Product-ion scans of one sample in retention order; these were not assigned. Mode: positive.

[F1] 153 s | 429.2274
70.033   69; 72.049   33; 84.050   32; 86.067   78; 110.044   58
116.043   63; 120.054   28; 129.076   100; 143.094   32; 156.054   30
159.068   32; 170.038   40; 171.091   62; 173.108   27; 183.128   38
187.088   54; 199.088   45; 215.085   47

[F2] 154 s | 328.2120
70.032   42; 72.048   11; 84.050   12; 86.066   63; 110.044   21
120.053   15; 129.077   14; 133.027   34; 156.054   8; 169.111   11
170.038   48; 175.097   10; 183.130   10; 185.144   36; 215.121   100
216.124   11; 217.136   11; 234.131   13

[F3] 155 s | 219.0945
115.027   7; 117.030   9; 130.039   9; 132.056   31; 142.040   14
143.049   22; 144.020   9; 145.028   17; 159.068   18; 160.052   100
161.056   5; 170.038   11; 202.066   5

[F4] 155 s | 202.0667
84.049   13; 91.023   5; 105.042   8; 115.027   22; 116.033   11
117.029   13; 118.035   6; 132.057   13; 142.041   35; 143.048   64
144.022   26; 144.058   5; 145.028   39; 146.033   13; 156.055   5
160.053   100; 161.055   18; 170.040   10

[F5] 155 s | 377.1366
172.065   19; 198.047   7; 200.062   6; 216.059   9; 243.071   100
244.074   14; 359.126   5; 375.125   8; 377.137   33

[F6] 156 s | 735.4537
86.030   4; 131.056   7; 184.113   14; 217.137   5; 247.149   9
341.208   4; 343.211   5; 359.219   18; 377.137   30; 378.141   7
473.292   25; 474.295   8; 489.289   4; 491.303   25; 492.307   7
621.382   7; 717.442   6; 735.453   100

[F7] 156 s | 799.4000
270.094   18; 367.115   7; 377.138   18; 384.144   21; 455.220   12
466.189   9; 483.216   26; 484.218   6; 541.225   5; 558.250   100
559.253   26; 560.255   6; 608.267   7; 625.294   6; 671.336   5
724.367   13; 725.369   5; 799.399   34

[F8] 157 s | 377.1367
86.029   12; 86.065   5; 113.044   5; 114.028   11; 120.054   7
129.077   5; 131.056   27; 172.065   20; 198.046   7; 200.063   7
216.059   15; 243.071   100; 244.074   13; 245.134   5; 329.117   4
375.125   20; 375.216   7; 377.136   25

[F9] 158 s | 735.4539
70.032   9; 86.066   7; 115.058   8; 129.077   8; 131.056   9
184.113   21; 213.107   8; 217.138   7; 229.136   7; 315.087   12
359.220   15; 407.225   7; 473.292   24; 474.296   7; 491.304   34
492.308   10; 621.383   8; 735.455   100

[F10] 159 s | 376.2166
69.038   14; 86.030   42; 97.035   19; 113.043   10; 114.028   29
115.049   12; 116.044   11; 120.054   9; 131.056   100; 149.069   22
217.135   12; 226.101   13; 227.121   11; 243.072   24; 244.114   10
245.134   15; 263.145   14; 357.202   9

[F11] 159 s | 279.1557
69.037   6; 84.014   6; 86.066   79; 103.026   10; 110.044   6
120.054   100; 121.057   5; 129.077   5; 146.038   5; 149.046   16
157.041   5; 166.064   18; 167.060   24; 172.054   7; 200.052   13
208.059   5; 234.136   5; 236.054   30

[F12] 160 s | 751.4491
86.030   15; 114.028   7; 131.056   41; 213.106   8; 217.136   8
226.100   8; 227.121   7; 245.134   15; 263.145   22; 357.202   8
375.215   29; 393.226   8; 489.288   29; 490.289   8; 507.300   31
508.302   8; 637.378   10; 751.448   100

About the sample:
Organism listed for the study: Several mushrooms species
Mass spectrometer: impact HD
Extract: methanol
Material: mushroom fruiting body tissue
Setting: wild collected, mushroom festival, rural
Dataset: Mount Pisgah Mushrooms 2019 Samples
Keywords: Mushrooms, Mount Pisgah
Accession: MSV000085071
